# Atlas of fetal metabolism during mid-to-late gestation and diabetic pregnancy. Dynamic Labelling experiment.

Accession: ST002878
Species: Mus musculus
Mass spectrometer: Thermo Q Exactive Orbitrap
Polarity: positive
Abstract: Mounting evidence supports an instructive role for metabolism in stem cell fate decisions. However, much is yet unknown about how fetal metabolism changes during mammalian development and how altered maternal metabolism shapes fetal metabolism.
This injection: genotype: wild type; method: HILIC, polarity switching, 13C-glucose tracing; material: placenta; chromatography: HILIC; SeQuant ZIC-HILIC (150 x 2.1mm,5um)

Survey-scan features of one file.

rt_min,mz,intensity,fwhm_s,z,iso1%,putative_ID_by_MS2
5.53,130.0862,9.1e5,26,1,6,C6H12NO2+
5.53,166.0721,6.0e5,23,1,6,C6H8N5O+
5.53,124.0869,4.2e5,23,1,5,
5.53,240.1085,2.1e5,19,1,11,
5.53,203.1388,2.0e5,32,1,9,
5.53,282.1190,1.6e5,16,1,13,C11H16N5O4+
5.53,194.0843,1.4e5,52,1,7,
5.53,276.1951,1.3e5,68,-,-,
5.58,176.1279,4.2e5,32,1,8,C8H18NO3+
5.64,79.0217,3.9e5,46,-,-,
5.64,116.0660,1.4e5,13,-,-,
5.64,216.1226,1.3e5,32,1,10,
5.69,115.0503,1.7e5,10,1,10,
5.69,192.1226,1.5e5,32,1,10,
5.74,70.0657,7.2e5,16,1,7,
5.74,116.0750,2.2e5,23,-,-,
5.80,116.0707,3.6e7,23,1,0,
5.80,117.0740,2.1e6,23,1,2,
5.80,284.0981,7.8e5,26,1,11,
5.80,306.0799,5.5e5,22,-,-,
5.80,115.0504,4.5e5,16,1,4,
5.80,224.1123,4.0e5,29,1,8,
5.80,79.0217,3.5e5,10,1,3,
5.80,90.0553,1.3e5,19,-,-,
5.85,160.0967,3.1e6,26,1,8,C2:0 N-Acyl 5-aminovaleric acid; C7H13NO3 [M+H]+
5.85,133.0607,2.4e5,19,-,-,
5.85,116.0664,2.3e5,23,-,-,
5.85,322.0539,1.3e5,19,-,-,
5.85,176.0915,1.2e5,19,-,-,
5.91,146.0809,9.2e5,19,1,6,
5.91,113.1156,3.5e5,137,-,-,
5.91,143.0815,3.1e5,22,-,-,
5.91,189.1230,2.8e5,19,-,-,
5.91,130.1590,1.3e5,19,-,-,
5.91,173.0916,1.3e5,19,-,-,
5.91,100.0760,1.2e5,25,-,-,
5.96,182.0808,3.4e6,19,1,9,C9H11NO3 [M+H]+
5.96,165.0541,1.7e6,19,1,10,
5.96,136.0756,1.6e6,19,1,8,C8H10NO+
5.96,123.0440,4.8e5,19,-,-,
5.96,147.0438,3.4e5,16,-,-,
5.96,119.0492,3.0e5,19,-,-,
5.96,174.1483,1.6e5,16,-,-,
6.01,122.0812,2.7e5,12,-,-,
6.06,162.1009,9.5e5,24,-,-,
6.06,160.1248,6.4e5,26,-,-,
6.06,190.1436,2.2e5,22,-,-,
6.06,162.1414,2.0e5,21,-,-,
6.11,162.1355,8.1e5,29,-,-,
6.11,162.1252,6.5e5,27,-,-,
6.11,279.1907,2.5e5,12,-,-,
6.16,162.1233,1.2e6,32,-,-,
6.16,103.0392,7.5e5,21,-,-,
6.16,79.0217,4.6e5,52,-,-,
6.16,162.0968,4.2e5,23,-,-,
6.16,321.2376,4.0e5,21,-,-,
6.16,162.2770,2.2e5,18,-,-,
6.21,162.1121,7.5e8,26,1,8,
6.21,102.0916,1.2e6,21,-,-,
6.21,323.2167,1.1e6,21,1,16,C14H31N2O6+
6.21,166.0523,6.9e5,20,-,-,
6.26,162.1050,5.6e6,24,-,-,
6.26,163.1095,2.9e6,26,-,-,
6.26,160.1387,7.9e5,23,-,-,
6.26,85.0262,1.4e5,21,-,-,
6.26,85.0283,1.1e5,29,-,-,
6.30,160.1332,1.5e8,26,1,9,
6.30,162.0907,5.6e5,29,-,-,
6.30,161.1300,5.6e5,26,-,-,
6.30,101.0600,2.7e5,26,-,-,
6.30,161.9474,2.0e5,29,-,-,
6.30,162.0840,1.7e5,32,-,-,
6.30,197.0895,1.3e5,14,-,-,
6.35,146.1174,2.6e7,26,1,8,C7H16NO2+
6.35,144.1019,1.5e6,17,1,9,
6.35,160.1275,6.4e5,26,-,-,
6.35,203.1389,1.5e5,12,-,-,
6.40,175.1073,2.0e6,17,1,8,
6.40,169.0352,5.6e5,12,-,-,
6.40,104.0709,4.3e5,34,-,-,
6.40,112.0759,2.1e5,17,-,-,
6.40,385.1276,1.4e5,9,-,-,
6.40,247.1285,1.4e5,17,-,-,
6.40,269.0393,1.3e5,15,-,-,
6.44,212.0948,1.7e7,38,-,-,C7H18NO4S+
6.44,112.1123,3.9e6,309,-,-,C7H14N+
6.44,214.0905,7.7e5,38,-,-,
6.44,247.0573,7.3e5,12,-,-,
6.44,171.1125,7.0e5,41,-,-,
6.44,100.0760,3.1e5,12,-,-,
6.44,137.0457,3.1e5,19,-,-,
6.44,114.0915,1.8e5,84,-,-,
6.44,239.1386,1.7e5,16,-,-,
6.44,192.0501,1.5e5,16,-,-,
6.44,173.0206,1.5e5,9,-,-,
6.44,162.0763,1.4e5,32,-,-,
6.44,183.0861,1.4e5,9,-,-,
6.44,228.0532,1.3e5,9,-,-,
6.44,180.0865,1.3e5,13,-,-,C6H14NO5+
6.44,174.0394,1.2e5,13,-,-,
6.44,214.0987,1.2e5,36,-,-,
6.49,118.0864,2.4e6,25,1,6,
6.49,259.0920,2.4e5,16,1,12,
6.49,276.1547,1.9e5,16,-,-,
6.49,168.0764,1.5e5,10,-,-,
6.49,276.1955,1.4e5,22,-,-,
6.49,178.1071,1.2e5,19,-,-,
6.55,205.0681,3.4e5,19,-,-,
6.55,262.1280,1.9e5,19,1,13,
6.55,203.0524,1.5e5,19,-,-,
6.55,250.0505,1.4e5,55,-,-,
6.61,234.0766,7.1e5,114,1,6,
6.61,134.0811,2.2e5,13,-,-,
6.61,406.1308,1.2e5,20,1,15,
6.61,88.0761,1.1e5,116,-,-,
6.66,102.0553,1.4e6,10,1,13,
6.66,244.0481,2.0e5,13,-,-,
6.66,263.0733,1.8e5,27,-,-,
6.66,304.0996,1.5e5,16,1,10,
6.66,248.1124,1.4e5,13,1,10,
6.66,266.0299,1.3e5,13,-,-,
6.66,241.1290,1.1e5,17,-,-,
6.72,74.0606,1.3e6,19,1,5,
6.72,176.1279,1.0e6,26,1,9,C8H18NO3+
6.72,252.1073,8.4e5,16,1,9,
6.72,282.1177,6.5e5,16,1,11,
6.72,234.0967,2.3e5,20,1,9,
6.72,314.0838,1.9e5,16,1,8,
6.72,212.0843,1.4e5,32,-,-,
6.77,120.0656,1.2e7,13,1,5,C4H10NO3+
6.77,102.0553,4.3e6,13,1,4,
6.77,274.0913,2.2e6,13,1,11,C11H16NO7+
6.77,310.1125,2.1e6,13,1,11,C11H20NO9+
6.77,332.0943,1.6e6,13,1,12,
6.77,213.0981,1.2e6,38,-,-,
6.77,292.1020,1.2e6,13,1,12,
6.77,191.1024,4.1e5,13,1,9,
6.77,641.1997,3.1e5,13,-,-,
6.77,229.1179,2.6e5,38,1,11,
6.77,104.1072,1.9e5,10,-,-,
6.77,348.0683,1.8e5,13,-,-,
6.77,84.0449,1.3e5,10,-,-,
6.77,543.1817,1.3e5,13,-,-,
6.83,162.1122,1.2e6,16,-,-,C7H16NO3+
6.83,276.1904,2.9e5,16,-,-,
6.83,188.1027,1.3e5,19,-,-,
6.88,156.0766,9.3e6,16,1,6,C6H9N3O2 [M+H]+
6.88,110.0715,2.8e6,16,1,5,
6.88,333.0855,5.4e5,13,1,12,
6.88,290.1339,3.1e5,16,1,14,
6.94,280.0912,1.5e6,13,-,-,C8H20NO6P [M+Na]+
6.94,336.0864,4.7e5,19,1,8,
6.94,338.1811,1.4e5,19,1,16,
6.94,318.1286,1.1e5,10,-,-,
6.99,132.0765,1.1e8,10,-,-,
6.99,198.1234,4.9e6,12,1,9,
6.99,154.1336,1.5e6,12,-,-,
6.99,515.2116,3.2e5,12,1,16,
6.99,108.0112,3.1e5,12,-,-,
6.99,86.0605,2.3e5,22,-,-,
7.04,258.0982,6.8e5,28,-,-,
7.04,258.0912,2.8e5,28,-,-,
7.04,446.1582,1.8e5,25,-,-,
7.09,114.0663,2.1e6,12,1,5,
7.09,132.0709,1.9e6,12,1,3,
7.09,362.0828,7.9e5,25,1,11,
7.09,258.0953,7.6e5,28,-,-,
7.09,259.1076,4.1e5,25,-,-,
7.09,126.0170,3.3e5,15,-,-,
7.14,258.1095,1.3e8,25,1,9,C8H21NO6P+
7.14,126.0220,5.6e7,15,1,2,
7.14,90.0553,6.6e6,18,1,4,
7.14,104.1073,3.7e6,25,1,5,
7.14,133.0737,2.8e6,22,1,4,
7.14,108.0116,2.7e6,12,1,2,
7.14,251.0361,2.4e6,12,-,-,
7.14,132.0714,1.6e6,15,-,-,
7.14,284.1056,8.4e5,25,1,9,
7.14,501.0650,7.5e5,12,1,8,
7.14,184.0731,7.4e5,25,-,-,C5H15NO4P+
7.14,132.0832,6.2e5,25,-,-,
7.14,389.1786,4.8e5,18,-,-,
7.14,376.0503,4.5e5,12,-,-,
7.14,127.0214,4.1e5,15,-,-,
7.14,124.9987,3.8e5,25,-,-,
7.14,626.0791,3.5e5,15,-,-,
7.14,262.1020,2.6e5,25,-,-,
7.14,215.0692,2.5e5,15,-,-,
7.14,253.0319,2.4e5,12,-,-,
7.14,125.0003,2.3e5,15,-,-,
7.14,167.0482,2.2e5,15,-,-,
7.14,361.0865,2.1e5,25,-,-,
7.14,132.0864,2.1e5,22,-,-,
7.14,127.0191,1.8e5,15,-,-,
7.14,283.1093,1.8e5,25,-,-,
7.14,876.1067,1.8e5,12,-,-,
7.14,148.0037,1.8e5,35,-,-,
7.14,98.9835,1.5e5,25,-,-,
7.14,751.0926,1.4e5,15,-,-,
7.14,86.0959,1.1e5,25,-,-,
